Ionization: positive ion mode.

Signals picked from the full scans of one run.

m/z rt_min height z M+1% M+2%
260.899 0.33 1.1e4 - - -
614.816 0.33 1.0e4 - - -
594.749 0.33 1.0e4 - - -
444.798 0.33 9.9e3 - - -
326.889 0.33 7.7e3 - - -
367.965 0.33 7.4e3 - - -
197.101 0.33 6.3e3 - - -
371.032 0.33 6.3e3 - - -
106.950 0.33 4.4e3 - - -
392.950 0.33 3.1e3 - - -
587.902 0.33 3.0e3 - - -
402.982 0.34 1.4e4 - - -
179.091 0.34 3.9e3 - - -
217.937 0.34 7.3e3 - - -
196.049 0.34 7.2e3 - - -
228.038 0.34 7.0e3 - - -
180.904 0.34 6.8e3 - - -
300.972 0.34 3.9e3 - - -
156.886 0.34 3.7e3 - - -
278.987 0.35 1.3e4 - - -
263.015 0.35 8.7e3 - - -
380.911 0.35 7.3e3 - - -
157.109 0.35 5.3e3 - - -
359.852 0.35 3.2e3 - - -
187.958 0.35 3.0e3 - - -
169.985 0.35 1.8e4 - - -
479.957 0.35 1.7e4 - - -
353.053 0.35 1.7e4 - - -
658.907 0.35 1.2e4 - - -
516.024 0.35 1.1e4 - - -
374.099 0.35 1.1e4 - - -
642.934 0.35 1.1e4 - - -
399.146 0.35 1.1e4 1 25 -
189.135 0.35 8.7e3 - - -
246.183 0.35 6.9e3 - - -
336.951 0.35 6.8e3 - - -
468.890 0.35 6.3e3 - - -
660.900 0.35 5.0e3 - - -
626.955 0.35 4.8e3 - - -
514.341 0.35 4.6e3 - - -
631.875 0.35 4.5e3 - - -
333.182 0.35 4.3e3 - - -
452.920 0.35 3.5e3 - - -
500.054 0.35 3.1e3 - - -
533.999 0.35 2.9e3 - - -
663.022 0.35 2.9e3 - - -
414.004 0.36 2.0e4 - - -
539.027 0.36 2.0e4 - - -
350.930 0.36 1.0e4 - - -
523.050 0.36 1.0e4 - - -
457.975 0.36 9.5e3 - - -
473.947 0.36 9.5e3 - - -
331.072 0.36 9.3e3 - - -
398.035 0.36 8.1e3 - - -
290.149 0.36 7.9e3 - - -
320.976 0.36 7.4e3 - - -
304.162 0.36 7.0e3 - - -
467.971 0.36 6.9e3 - - -
288.985 0.36 6.9e3 - - -
347.037 0.36 5.6e3 - - -
472.052 0.36 5.6e3 - - -
483.949 0.36 5.1e3 - - -
86.096 0.36 5.1e3 - - -
592.985 0.36 4.4e3 - - -
243.028 0.36 4.3e3 - - -
389.128 0.36 4.2e3 - - -
301.186 0.36 4.2e3 - - -
620.944 0.36 4.1e3 - - -
489.915 0.36 3.7e3 - - -
304.998 0.36 3.6e3 - - -
494.033 0.36 3.5e3 - - -
159.077 0.36 2.0e4 - - -
435.989 0.36 1.5e4 1 11 30
102.055 0.36 8.4e3 - - -
284.081 0.36 8.1e3 - - -
276.157 0.36 7.3e3 - - -
335.075 0.36 7.3e3 - - -
445.991 0.36 6.5e3 - - -
373.030 0.36 6.5e3 - - -
371.993 0.36 6.3e3 - - -
386.961 0.36 5.8e3 - - -
313.053 0.36 5.6e3 - - -
293.022 0.36 4.7e3 - - -
356.019 0.36 4.6e3 - - -
357.056 0.36 4.0e3 - - -
512.105 0.36 3.9e3 - - -
430.231 0.36 3.5e3 - - -
405.203 0.36 3.4e3 - - -
652.083 0.36 3.2e3 - - -
529.075 0.36 3.0e3 - - -
402.966 0.36 3.0e3 - - -
674.067 0.36 2.9e3 - - -
446.904 0.36 2.7e3 - - -
103.038 0.36 2.6e3 - - -
365.106 0.37 1.6e4 - - -
334.037 0.37 1.4e4 - - -
344.087 0.37 9.3e3 - - -
219.050 0.37 9.3e3 - - -
340.022 0.37 8.0e3 - - -
324.053 0.37 6.9e3 - - -
549.057 0.37 5.4e3 - - -
364.048 0.37 5.0e3 - - -
409.003 0.37 4.8e3 - - -
433.207 0.37 4.0e3 - - -
746.218 0.37 3.7e3 - - -
360.068 0.37 3.3e3 - - -
359.923 0.37 3.1e3 - - -
114.066 0.37 1.7e4 - - -
129.065 0.37 9.4e3 - - -
420.059 0.37 3.8e3 - - -
730.246 0.37 3.3e3 - - -
254.069 0.37 2.6e3 - - -
204.152 0.38 2.0e4 - - -
332.096 0.38 9.1e3 - - -
274.093 0.38 8.5e3 - - -
138.055 0.38 6.0e3 - - -
370.076 0.38 5.9e3 - - -
584.163 0.38 4.4e3 - - -
381.963 0.38 4.2e3 - - -
466.133 0.38 4.2e3 - - -
158.129 0.38 3.9e3 - - -
429.103 0.38 3.6e3 - - -
326.955 0.38 3.3e3 - - -
568.188 0.38 3.2e3 - - -
705.192 0.38 9.9e3 1 24 -
488.262 0.38 7.9e3 1 31 -
689.218 0.38 7.7e3 - - -
295.998 0.38 5.1e3 - - -
269.234 0.38 4.2e3 - - -
450.163 0.38 4.2e3 - - -
333.056 0.38 3.9e3 - - -
256.017 0.38 3.4e3 - - -
260.172 0.38 3.3e3 - - -
391.149 0.38 3.1e3 - - -
369.252 0.39 1.3e4 1 22 10
317.195 0.39 1.2e4 1 18 -
230.097 0.39 1.1e4 - - -
345.214 0.39 1.1e4 - - -
228.978 0.39 1.0e4 - - -
329.197 0.39 6.3e3 1 17 -
330.060 0.39 5.6e3 - - -
546.302 0.39 4.8e3 - - -
431.241 0.39 4.3e3 - - -
347.205 0.39 3.9e3 - - -
432.247 0.39 3.8e3 - - -
461.273 0.39 3.1e3 - - -
177.006 0.39 3.0e3 - - -
415.051 0.39 2.8e3 - - -
867.244 0.39 2.7e3 - - -
188.128 0.40 2.0e4 - - -
327.071 0.40 1.9e4 1 10 -
361.186 0.40 1.8e4 1 16 -
176.038 0.40 1.6e4 - - -
517.268 0.40 1.4e4 1 26 -
263.018 0.40 1.3e4 - - -
238.039 0.40 1.3e4 - - -
152.056 0.40 1.3e4 - - -
363.191 0.40 1.1e4 - - -
360.225 0.40 1.0e4 - - -
228.081 0.40 1.0e4 - - -
343.209 0.40 8.9e3 - - -
374.217 0.40 8.8e3 - - -
277.103 0.40 7.5e3 - - -
272.173 0.40 7.3e3 - - -
375.223 0.40 7.1e3 - - -
428.288 0.40 6.2e3 - - -
311.968 0.40 6.0e3 - - -
384.000 0.40 5.7e3 - - -
373.220 0.40 5.7e3 - - -
484.280 0.40 5.4e3 - - -
388.232 0.40 5.3e3 - - -
331.208 0.40 5.3e3 - - -
386.241 0.40 5.2e3 - - -
189.129 0.40 5.1e3 - - -
385.130 0.40 4.7e3 - - -
399.973 0.40 4.7e3 - - -
314.086 0.40 4.6e3 - - -
402.240 0.40 4.5e3 - - -
339.072 0.40 4.5e3 - - -
187.111 0.40 4.4e3 - - -
416.253 0.40 4.3e3 - - -
144.102 0.40 4.2e3 - - -
245.115 0.40 4.2e3 - - -
303.206 0.40 4.1e3 - - -
629.107 0.40 4.0e3 - - -
293.947 0.40 4.0e3 - - -
194.050 0.40 3.8e3 - - -
419.075 0.40 3.6e3 - - -
459.985 0.40 3.5e3 - - -
409.938 0.40 3.3e3 - - -
150.077 0.40 3.2e3 - - -
315.203 0.40 3.1e3 - - -
357.250 0.40 3.1e3 - - -
386.029 0.40 3.1e3 - - -
390.236 0.40 3.0e3 - - -
430.240 0.40 2.8e3 - - -
192.159 0.40 9.3e3 - - -
186.113 0.40 8.5e3 - - -
275.936 0.40 6.5e3 - - -
172.133 0.40 5.4e3 - - -
